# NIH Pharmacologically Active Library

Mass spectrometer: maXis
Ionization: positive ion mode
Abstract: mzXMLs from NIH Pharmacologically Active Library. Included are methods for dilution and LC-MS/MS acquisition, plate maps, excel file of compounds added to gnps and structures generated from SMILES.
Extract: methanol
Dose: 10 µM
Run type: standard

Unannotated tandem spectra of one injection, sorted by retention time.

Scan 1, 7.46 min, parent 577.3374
s, over 30%	168.9367, 170.9323, 240.9579, 242.9557, 409.1396, 411.1350, 577.3433
m, 10 to 30%	180.9340, 234.9975, 244.9529

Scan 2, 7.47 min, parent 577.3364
s, over 30%	240.9589, 409.1473
m, 10 to 30%	93.0966, 145.0258, 161.0217, 168.9345, 202.1834, 382.2803, 412.1452, 575.3548

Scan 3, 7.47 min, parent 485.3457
s, over 30%	485.3434
m, 10 to 30%	57.8989, 102.0879, 140.0241, 145.0929, 163.1019, 197.1353, 211.1445, 371.8031, 481.2511

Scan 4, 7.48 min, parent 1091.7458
s, over 30%	411.1395, 577.3345, 578.3350, 579.3293
m, 10 to 30%	240.9556, 242.9542, 409.1479, 410.1564, 580.3329
w, up to 10%	243.2275

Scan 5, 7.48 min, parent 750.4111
s, over 30%	693.3388, 709.3818, 710.3809, 711.3819, 712.3843
m, 10 to 30%	192.9630, 204.9722, 240.9540, 369.2553, 695.3569

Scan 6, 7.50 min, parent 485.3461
s, over 30%	485.3444
m, 10 to 30%	56.0271, 185.1418, 203.1721, 234.9825, 245.0933, 337.3438, 379.1847, 402.8517, 483.3050

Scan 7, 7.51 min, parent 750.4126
s, over 30%	693.3205, 709.3788, 710.3796, 711.3817
m, 10 to 30%	537.3926, 579.3331, 653.3094, 693.3532, 712.3655, 737.4619

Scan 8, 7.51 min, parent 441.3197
s, over 30%	150.0905, 165.0391, 197.8873, 198.9780, 225.1649, 276.1144, 278.1754, 310.9706, 417.3042, 439.2776

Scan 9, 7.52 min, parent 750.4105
s, over 30%	537.3884, 693.3354, 694.3499, 709.3820, 710.3821, 711.3836
m, 10 to 30%	503.3114, 655.3211, 670.4243, 695.3597

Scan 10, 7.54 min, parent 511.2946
s, over 30%	143.0139
m, 10 to 30%	89.0057, 104.9983, 115.0188, 133.0272, 161.0271, 269.2452
w, up to 10%	146.0892, 196.0520, 276.1507

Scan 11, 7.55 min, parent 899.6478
s, over 30%	537.3890, 538.3964
m, 10 to 30%	385.2335, 539.3855, 540.3955
w, up to 10%	220.1900, 369.1952, 441.2487, 464.8094, 546.8626

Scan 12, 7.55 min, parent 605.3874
s, over 30%	537.3965, 538.3975, 603.4860, 605.3931
m, 10 to 30%	164.9419, 229.2600, 464.4962, 542.2274, 546.2205, 589.4149

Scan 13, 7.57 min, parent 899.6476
s, over 30%	537.3928
m, 10 to 30%	385.2308, 538.3947, 539.4007
w, up to 10%	331.0274, 369.1976, 386.0953, 445.3142, 647.8702, 815.5400

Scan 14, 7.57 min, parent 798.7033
s, over 30%	143.0142, 144.0147, 161.0222, 284.2946, 329.2005, 543.3793, 543.8487, 543.8794, 544.3483, 796.5581

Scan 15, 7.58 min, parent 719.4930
s, over 30%	719.4902
m, 10 to 30%	197.9323, 281.1981, 323.2086, 412.2579, 538.3835, 546.3702, 570.3217, 655.4510, 716.9702

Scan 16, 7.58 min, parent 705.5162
s, over 30%	194.0869, 235.0435, 345.9486, 447.3157, 496.2986, 506.3395, 537.3907, 537.3984, 646.3665, 679.0851

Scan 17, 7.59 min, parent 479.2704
s, over 30%	479.2640
m, 10 to 30%	251.0410
w, up to 10%	175.9057, 226.2565, 252.0509, 308.1139, 331.2155, 346.1595, 369.2548, 439.2279

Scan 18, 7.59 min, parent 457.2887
s, over 30%	213.0864, 289.0927, 345.1568, 346.1642, 401.2231, 402.2189
m, 10 to 30%	178.0504, 236.0851, 291.0962, 309.2499

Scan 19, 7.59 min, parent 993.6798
s, over 30%	479.2687, 480.2704, 537.3921, 538.3951
m, 10 to 30%	481.2672, 539.3957
w, up to 10%	363.1709, 364.1727, 419.2393, 519.2573

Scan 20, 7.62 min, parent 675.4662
s, over 30%	537.3795, 538.4101, 675.4594
m, 10 to 30%	53.9212, 190.9685, 322.2317, 391.1402, 445.3005, 590.4102, 648.4869

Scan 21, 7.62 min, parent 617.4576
s, over 30%	240.9576, 242.9579, 577.3334
m, 10 to 30%	108.0855, 168.9359, 223.1264, 290.0201, 409.1416, 578.3228, 579.3231

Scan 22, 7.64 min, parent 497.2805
s, over 30%	158.9695, 170.0888, 184.1112, 213.8801, 217.1615, 441.2188, 442.2147, 495.3479, 497.2811
m, 10 to 30%	242.2223

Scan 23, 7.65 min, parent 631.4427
s, over 30%	631.4333
m, 10 to 30%	147.1207, 265.9861, 283.0732, 325.9945, 446.4484, 494.5311, 540.3521, 581.9634, 585.4340

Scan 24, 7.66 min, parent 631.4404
s, over 30%	631.4314
m, 10 to 30%	155.0961, 208.0320, 242.8515, 254.1301, 265.0163, 360.2002, 600.8497, 602.0406, 619.7997

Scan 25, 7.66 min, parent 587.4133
s, over 30%	587.4114
m, 10 to 30%	229.0371, 501.3796, 519.2567, 520.2615
w, up to 10%	129.9796, 149.1263, 169.1064, 537.2057, 543.2428

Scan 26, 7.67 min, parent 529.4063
s, over 30%	143.0139, 529.4078
m, 10 to 30%	121.0986, 208.8826, 230.1590, 242.9011, 331.2297, 395.2292, 491.2169, 527.7949

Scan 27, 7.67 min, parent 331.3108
s, over 30%	106.0659, 114.8940, 119.0875, 170.0914, 182.9409, 190.1581, 192.9404, 240.2705, 244.2091, 316.1443

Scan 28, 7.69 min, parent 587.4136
s, over 30%	446.7853, 519.2544, 587.4086
m, 10 to 30%	214.1161, 219.1754, 224.8755, 245.1212, 337.1645, 463.8406, 585.7055

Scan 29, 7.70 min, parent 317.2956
s, over 30%	51.9333, 91.0540
m, 10 to 30%	106.0757, 129.0715, 160.0860, 162.9367, 190.0762, 206.1078, 213.2435, 229.0948

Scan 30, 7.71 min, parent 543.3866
s, over 30%	543.3840
m, 10 to 30%	540.3961
w, up to 10%	188.1438, 210.1334, 340.3666, 369.9822, 472.5401, 502.2481, 536.4229, 541.3297

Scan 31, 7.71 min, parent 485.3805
s, over 30%	161.1302, 183.0086, 237.1354, 249.1610, 259.0917, 307.1956, 317.0056, 424.1677, 483.3490, 485.3733

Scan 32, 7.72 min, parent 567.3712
s, over 30%	567.3660
m, 10 to 30%	158.9586, 219.1816, 284.7976, 294.0515, 464.5229, 466.2318, 525.3160, 534.2953, 565.3747

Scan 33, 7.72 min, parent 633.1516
s, over 30%	147.0678, 164.9269, 226.0472, 276.0620, 330.1880, 357.0537, 512.5349, 537.3827, 630.3655, 631.4453

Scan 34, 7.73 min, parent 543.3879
s, over 30%	103.8894, 125.0933, 134.1055, 169.0962, 184.8791, 246.9350, 265.1364, 389.2184, 502.2820, 543.3815

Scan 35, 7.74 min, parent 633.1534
s, over 30%	631.4028, 633.1499
m, 10 to 30%	225.0545, 287.0893, 298.3192, 300.1750, 513.2960, 559.4977, 584.8627, 630.3947

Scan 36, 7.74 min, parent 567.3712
s, over 30%	106.0653, 129.0713, 329.1612, 363.2720, 367.1656, 455.2899, 491.3011, 565.3303, 565.3668, 567.3646

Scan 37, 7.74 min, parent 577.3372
s, over 30%	198.9416, 240.9597, 401.1833, 409.1419, 519.2131, 574.3901, 575.4069, 577.3431
m, 10 to 30%	306.2714, 353.1151

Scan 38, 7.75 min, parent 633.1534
s, over 30%	631.4611, 633.1500
m, 10 to 30%	120.0583, 135.0753, 225.0357, 299.0701, 367.2874, 597.3714, 631.3931, 631.4331

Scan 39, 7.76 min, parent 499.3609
s, over 30%	499.3620
m, 10 to 30%	63.0029, 129.9864, 158.9557, 173.1290, 187.9934, 339.1517, 369.1975, 497.2864, 497.3857

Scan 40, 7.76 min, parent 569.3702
s, over 30%	234.1073, 530.3221, 567.3574, 569.3691
m, 10 to 30%	98.9726, 105.0653, 150.1392, 174.0941, 236.1216, 340.1861

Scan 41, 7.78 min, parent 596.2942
s, over 30%	596.2932
m, 10 to 30%	441.2203, 497.2771
w, up to 10%	138.0642, 250.1670, 275.1165, 310.3217, 362.1182, 498.2771, 504.4046

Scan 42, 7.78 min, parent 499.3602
s, over 30%	499.3574
m, 10 to 30%	123.0470, 188.1190, 247.0914, 261.8410, 284.8024, 306.8010, 362.2507, 373.6699, 453.4443

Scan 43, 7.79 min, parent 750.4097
s, over 30%	487.1628, 693.3478, 709.3821, 710.3872, 711.3771, 712.3832
m, 10 to 30%	315.0555, 473.9687, 653.2814, 695.3159

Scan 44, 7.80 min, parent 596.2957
s, over 30%	596.2912
m, 10 to 30%	123.0007, 184.8845, 292.7897, 535.2428
w, up to 10%	224.1209, 284.8174, 367.2952, 383.9120, 497.2715

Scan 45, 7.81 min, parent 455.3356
s, over 30%	455.3341
m, 10 to 30%	149.9735, 174.0810, 185.1010, 190.0101, 219.1754, 230.1592, 360.0381, 453.2325, 453.3977

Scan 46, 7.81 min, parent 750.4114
s, over 30%	123.9450, 271.1594, 608.3575, 693.3372, 709.3778, 710.3718, 711.3876, 747.1518
m, 10 to 30%	333.0909, 495.2619

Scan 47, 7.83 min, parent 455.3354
s, over 30%	190.0107, 192.0190, 194.0121, 197.9268, 207.0316, 208.0281, 234.0620, 237.0250, 357.0159, 392.9813

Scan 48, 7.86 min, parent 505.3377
s, over 30%	91.0569, 133.9398, 174.0813, 184.1170, 211.8971, 261.9413, 303.8281, 335.7157, 472.3331, 505.3303

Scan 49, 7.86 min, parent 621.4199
s, over 30%	242.9508, 619.4100, 621.4176
m, 10 to 30%	47.0167, 411.1345, 577.3437, 579.3307, 587.3694, 618.8701, 619.4572

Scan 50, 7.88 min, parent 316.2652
s, over 30%	300.2316, 316.2618
m, 10 to 30%	152.8464, 184.8846, 231.1539, 260.1467, 278.0894, 301.2379
w, up to 10%	126.0122, 286.2130

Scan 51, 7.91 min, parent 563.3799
s, over 30%	561.3915, 563.3771
m, 10 to 30%	151.0433, 163.1426, 182.1077, 281.9465, 325.2805, 363.2142, 388.2536, 561.3986

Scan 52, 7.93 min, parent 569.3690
s, over 30%	149.1267, 150.0907, 227.1108, 283.1140, 369.2042, 566.3932, 567.2384, 567.3243, 567.3752, 569.3768

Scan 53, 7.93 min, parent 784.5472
s, over 30%	122.0956
m, 10 to 30%	123.0880, 124.0864
w, up to 10%	107.0712, 203.0588, 329.2195, 329.2541, 383.1328, 495.2469, 551.3301

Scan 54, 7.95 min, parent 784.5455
s, over 30%	122.0953, 123.0926, 124.0853
m, 10 to 30%	309.1519, 439.1960, 440.1954, 495.2680, 496.2689, 607.3865, 608.3912

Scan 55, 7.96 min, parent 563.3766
s, over 30%	561.3925, 563.3715
m, 10 to 30%	108.0796, 289.1570, 296.8566, 322.1502, 347.7834, 534.2488, 543.3594, 560.6849

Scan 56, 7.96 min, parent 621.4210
s, over 30%	621.4175
m, 10 to 30%	171.0586, 229.0855, 405.1718, 464.0721, 508.3253, 509.4478, 584.3912, 618.3840, 619.4191

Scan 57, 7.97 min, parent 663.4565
s, over 30%	327.0758, 383.1398, 439.2021, 495.2636, 496.2642
m, 10 to 30%	251.0427, 384.1476, 440.2068, 551.3238, 552.3290

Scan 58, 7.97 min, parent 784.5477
s, over 30%	122.0960, 123.0926, 124.0866
m, 10 to 30%	107.0722, 439.2018, 495.2672, 551.3274, 552.3423, 607.3864, 608.3865

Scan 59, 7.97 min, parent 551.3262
s, over 30%	541.0469, 548.3352, 551.3195
m, 10 to 30%	133.0877, 144.0732, 150.1174, 204.9833, 287.1400, 313.2143, 428.4042

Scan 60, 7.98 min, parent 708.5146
s, over 30%	383.1338, 439.1962, 440.2080, 495.2644, 496.2586, 551.3285, 607.3917, 608.3898, 608.4050, 663.4397

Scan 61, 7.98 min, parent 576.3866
s, over 30%	99.9752, 192.8992, 329.8225, 409.1238, 532.3965, 539.3260, 573.4072, 574.3760, 574.4788, 576.3815

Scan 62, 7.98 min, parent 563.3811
s, over 30%	158.9634, 184.8867, 218.1719, 251.0463, 343.8527, 388.2454, 482.2859, 496.3391, 520.5684, 561.3986

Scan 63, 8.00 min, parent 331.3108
s, over 30%	91.0539, 106.0630
m, 10 to 30%	66.8972, 95.0842, 107.0660, 143.0859, 163.1501, 217.8868, 240.2693, 253.2555

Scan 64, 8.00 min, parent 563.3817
s, over 30%	563.3759
m, 10 to 30%	495.3008, 518.3456, 561.3961
w, up to 10%	148.0348, 173.0820, 226.9577, 369.2129, 496.3037, 519.3022

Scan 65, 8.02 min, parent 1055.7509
s, over 30%	393.2936, 685.4331, 686.4335
m, 10 to 30%	394.2980, 687.4414
w, up to 10%	395.3034

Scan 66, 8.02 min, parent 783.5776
s, over 30%	122.0956, 393.2969, 413.2629
m, 10 to 30%	123.0947, 301.1406, 394.2973, 414.2667, 495.2642
w, up to 10%	551.3156, 607.3792

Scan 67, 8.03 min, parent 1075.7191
s, over 30%	413.2651, 685.4337, 686.4374
m, 10 to 30%	414.2668, 687.4406
w, up to 10%	170.9979, 301.1320, 411.2979, 415.2683, 688.4567

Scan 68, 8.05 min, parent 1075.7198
s, over 30%	413.2626, 685.4327, 686.4388
m, 10 to 30%	411.3429, 414.2691, 687.4474
w, up to 10%	301.1420, 413.3065, 524.8191, 545.5755

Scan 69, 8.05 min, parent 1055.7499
s, over 30%	391.3108, 393.2919, 397.2975, 685.4378, 686.4419
m, 10 to 30%	221.0834, 394.3313, 431.7109, 612.2628, 686.4896

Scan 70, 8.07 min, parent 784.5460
s, over 30%	122.0961
m, 10 to 30%	123.0957, 124.0860, 551.3314
w, up to 10%	107.0723, 439.2027, 495.2663, 552.3154, 607.3926, 663.4460

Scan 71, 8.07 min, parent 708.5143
s, over 30%	439.2003, 495.2649, 496.2689, 551.3287, 552.3288, 663.4489, 664.4589
m, 10 to 30%	440.2012, 607.3879, 608.4006

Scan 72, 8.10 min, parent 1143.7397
s, over 30%	685.4347, 686.4396
m, 10 to 30%	481.2829
w, up to 10%	482.2857, 687.4425, 688.4438

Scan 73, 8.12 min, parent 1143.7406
s, over 30%	685.4346, 686.4404
m, 10 to 30%	481.2809, 687.4380
w, up to 10%	482.2896

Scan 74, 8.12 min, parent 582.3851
s, over 30%	122.0960, 124.0854
m, 10 to 30%	97.8651, 118.9359, 121.9986, 123.0968, 125.0903, 219.1757, 253.0564, 347.1908

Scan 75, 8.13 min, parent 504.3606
s, over 30%	88.0603, 132.0852, 337.2492, 374.1866, 377.1921, 437.2496, 469.3102, 501.3472, 502.3340, 502.3800

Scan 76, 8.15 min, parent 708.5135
s, over 30%	383.1385, 439.2019, 495.2628, 551.3267
m, 10 to 30%	496.2664, 497.2651, 607.3909, 608.3896, 687.4473, 706.4704

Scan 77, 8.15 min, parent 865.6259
s, over 30%	865.6195
m, 10 to 30%	171.0898, 199.1215, 200.1243, 203.1531, 206.1057, 387.8335, 678.9395, 685.3928, 862.4462

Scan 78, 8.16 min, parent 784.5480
s, over 30%	122.0956
m, 10 to 30%	123.0939, 124.0875, 495.2626, 551.3280
w, up to 10%	106.0648, 439.2015, 496.2653, 607.3925, 608.3967

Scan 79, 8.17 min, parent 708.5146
s, over 30%	439.1986, 495.2655, 496.2579, 551.3277, 552.3264, 607.3819, 608.3930, 609.3967, 705.4559
m, 10 to 30%	663.4373

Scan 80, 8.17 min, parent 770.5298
s, over 30%	108.0799, 109.0774, 685.4325, 686.4362
m, 10 to 30%	210.9823, 379.7196, 402.2765, 495.2713, 687.4404, 767.5023

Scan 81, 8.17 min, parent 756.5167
s, over 30%	94.0644, 685.4259, 686.4338
m, 10 to 30%	216.9095, 361.6868, 554.8702, 617.7112, 687.4440, 691.9461, 742.2366

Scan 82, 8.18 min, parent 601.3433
s, over 30%	601.3394
w, up to 10%	201.8523, 360.1215, 496.3038, 554.3408, 581.3594, 586.3081, 599.3223, 599.4129, 599.5412

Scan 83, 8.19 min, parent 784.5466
s, over 30%	122.0958
m, 10 to 30%	107.0715, 123.0941, 124.0867, 495.2628
w, up to 10%	106.0640, 496.2775, 551.3237, 607.3911, 608.3959

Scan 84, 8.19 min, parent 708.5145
s, over 30%	383.1361, 439.2006, 495.2641, 496.2666, 551.3128, 552.3304, 607.3869, 608.3958, 705.4562
m, 10 to 30%	440.1982

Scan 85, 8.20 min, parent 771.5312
s, over 30%	108.0802
m, 10 to 30%	64.0547, 109.0765, 439.2015, 601.3449, 607.3869, 685.4331, 686.4409, 687.4494
w, up to 10%	110.0780

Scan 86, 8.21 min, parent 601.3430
s, over 30%	601.3396
w, up to 10%	163.1500, 173.0662, 260.3006, 273.9756, 283.1907, 441.8012, 555.8269, 598.5350, 599.3495

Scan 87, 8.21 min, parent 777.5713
s, over 30%	777.5699
m, 10 to 30%	114.0900, 439.1978, 440.1860, 444.2939, 495.2565, 496.2700, 551.3281, 582.3769, 607.3943

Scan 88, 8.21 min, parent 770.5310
s, over 30%	108.0801, 109.0743
m, 10 to 30%	117.0883, 226.9456, 247.2198, 437.2612, 551.3231, 607.3947, 685.4364, 686.4389

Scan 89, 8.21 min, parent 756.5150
s, over 30%	94.0654, 685.4329, 756.5130
m, 10 to 30%	95.0728, 159.0072, 269.8631, 384.3021, 434.3444, 670.9377, 686.4279

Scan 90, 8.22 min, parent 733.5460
s, over 30%	733.5403
w, up to 10%	160.9734, 161.0492, 439.1895, 607.4135, 630.5996, 663.4624, 678.9499, 688.4424, 689.4483

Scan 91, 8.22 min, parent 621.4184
s, over 30%	621.4201
m, 10 to 30%	214.1802, 340.3502, 619.4044
w, up to 10%	148.9248, 183.8197, 242.9634, 285.2106, 578.3300, 609.4873

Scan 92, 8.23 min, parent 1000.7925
s, over 30%	495.2626, 551.3234, 607.3890, 663.4509, 664.4534
m, 10 to 30%	439.2011, 496.2673, 552.3288, 608.3873
w, up to 10%	440.2030

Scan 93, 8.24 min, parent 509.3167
s, over 30%	509.3139
m, 10 to 30%	167.0833, 175.0935, 196.8360, 287.1777, 316.0206, 318.8149, 390.2005, 470.3832, 507.3224

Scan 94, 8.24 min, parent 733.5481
s, over 30%	733.5415
m, 10 to 30%	177.1167, 226.9515, 359.9738, 366.2202, 371.2231, 688.4421, 693.6272, 707.9481, 730.8063

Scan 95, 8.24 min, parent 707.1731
s, over 30%	439.1978, 607.3775, 707.1633
m, 10 to 30%	495.2614, 496.2695, 551.3237, 608.3929, 664.4622, 705.4562, 705.5135

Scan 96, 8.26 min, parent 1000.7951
s, over 30%	495.2630, 496.2652, 551.3268, 552.3299, 607.3913, 608.3899, 663.4504, 664.4551
m, 10 to 30%	439.1999
w, up to 10%	665.4502

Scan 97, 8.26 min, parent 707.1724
s, over 30%	707.1640
m, 10 to 30%	282.0537, 283.0428, 300.0541, 439.2036, 495.2592, 607.3836, 607.4002, 608.3881, 705.4758

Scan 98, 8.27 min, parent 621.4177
s, over 30%	621.4136
m, 10 to 30%	158.9652, 219.1428, 284.2941, 345.3523, 362.7204, 363.1489, 615.7382, 619.4171, 619.8849

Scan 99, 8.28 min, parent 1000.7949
s, over 30%	495.2626, 551.3262, 607.3881, 608.3942, 663.4527
m, 10 to 30%	439.2046, 496.2626, 552.3342, 609.4019, 664.4481

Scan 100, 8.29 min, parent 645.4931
s, over 30%	645.4883
m, 10 to 30%	240.9607, 241.9720, 309.2049
w, up to 10%	226.9550, 283.8447, 336.1060, 642.4529, 642.9056, 642.9409

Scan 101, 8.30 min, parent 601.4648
s, over 30%	601.4619
m, 10 to 30%	264.9815, 328.1581, 599.4469
w, up to 10%	168.9335, 207.7744, 509.8937, 519.8021, 526.4987, 562.3603

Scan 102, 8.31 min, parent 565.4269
s, over 30%	563.3740, 565.4277
m, 10 to 30%	117.1002, 122.0932, 214.1224, 226.9482, 282.2642, 455.3461, 480.0949, 488.7203

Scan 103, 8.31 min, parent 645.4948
s, over 30%	645.4901
m, 10 to 30%	122.1086, 199.1021, 240.9626, 393.9337, 555.3214, 571.4734, 611.1998, 641.9373, 643.9163

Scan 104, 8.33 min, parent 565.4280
s, over 30%	563.3768, 565.4227
m, 10 to 30%	86.9559, 158.9663, 163.1245, 187.0831, 226.9506, 279.1523, 525.2989, 526.3151

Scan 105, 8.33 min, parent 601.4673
s, over 30%	601.4615
m, 10 to 30%	90.8631, 158.9670, 269.8074, 327.2716, 328.1667, 329.1792, 355.7831, 599.3607, 599.8795

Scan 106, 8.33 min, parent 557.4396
s, over 30%	557.4381
m, 10 to 30%	555.3388
w, up to 10%	109.1083, 216.9475, 252.8864, 310.8759, 356.0421, 476.2984, 491.4642, 519.3335

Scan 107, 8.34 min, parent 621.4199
s, over 30%	619.3726, 621.4141
m, 10 to 30%	186.9442, 245.0900, 265.9569, 311.3148, 347.2081, 579.3271, 618.4156, 619.4089

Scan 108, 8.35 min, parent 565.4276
s, over 30%	563.3698, 565.4250
m, 10 to 30%	106.0798, 155.0642, 221.1307, 226.9494, 392.2404, 524.2765, 525.4027, 562.3768

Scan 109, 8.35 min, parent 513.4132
s, over 30%	513.4125
w, up to 10%	122.0976, 141.0079, 180.8823, 185.8874, 220.1462, 294.7038, 295.1140, 318.1619, 511.3100

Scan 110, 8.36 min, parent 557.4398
s, over 30%	297.0421, 557.4387
m, 10 to 30%	144.0733, 145.0233, 157.0683, 179.0932, 255.1788, 331.3463, 554.3857, 555.3983

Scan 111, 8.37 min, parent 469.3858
s, over 30%	469.3853
m, 10 to 30%	101.0568, 109.1043, 129.9853, 187.1024, 229.1038, 317.3175, 344.2110, 379.8052, 467.3111

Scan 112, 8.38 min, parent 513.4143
s, over 30%	513.4155
m, 10 to 30%	90.0115, 175.1177, 185.8847, 246.1041, 263.1409, 282.8528, 318.8065, 424.1800, 469.3097

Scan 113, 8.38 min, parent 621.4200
s, over 30%	621.4173
m, 10 to 30%	79.0840, 122.0908, 213.0721, 226.9427, 293.2739, 311.2784, 313.1546, 566.2983, 619.4183

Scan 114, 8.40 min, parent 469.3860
s, over 30%	141.0290, 150.0905, 191.0926, 198.1311, 203.1351, 215.1075, 219.1754, 230.7484, 253.8829, 333.2144

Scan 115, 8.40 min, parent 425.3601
s, over 30%	407.2945, 408.3069, 423.3293, 425.3608
m, 10 to 30%	141.0030, 156.0246, 188.1327, 210.1937, 227.1135, 267.1821

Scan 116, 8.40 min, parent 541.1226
s, over 30%	137.1326, 184.8926, 299.0657, 541.1171
m, 10 to 30%	129.9822, 133.8889, 147.0643, 371.1618, 392.2242, 406.9284

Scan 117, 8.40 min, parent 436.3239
s, over 30%	436.3189
m, 10 to 30%	380.2538, 420.2879
w, up to 10%	324.1928, 329.2298, 341.3878, 351.2296, 381.2654, 406.2721, 407.2751

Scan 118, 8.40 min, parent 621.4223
s, over 30%	621.4171
m, 10 to 30%	242.9554, 291.1844, 298.1817, 346.8930, 582.3864, 618.4235, 619.3667, 619.4103, 619.4516
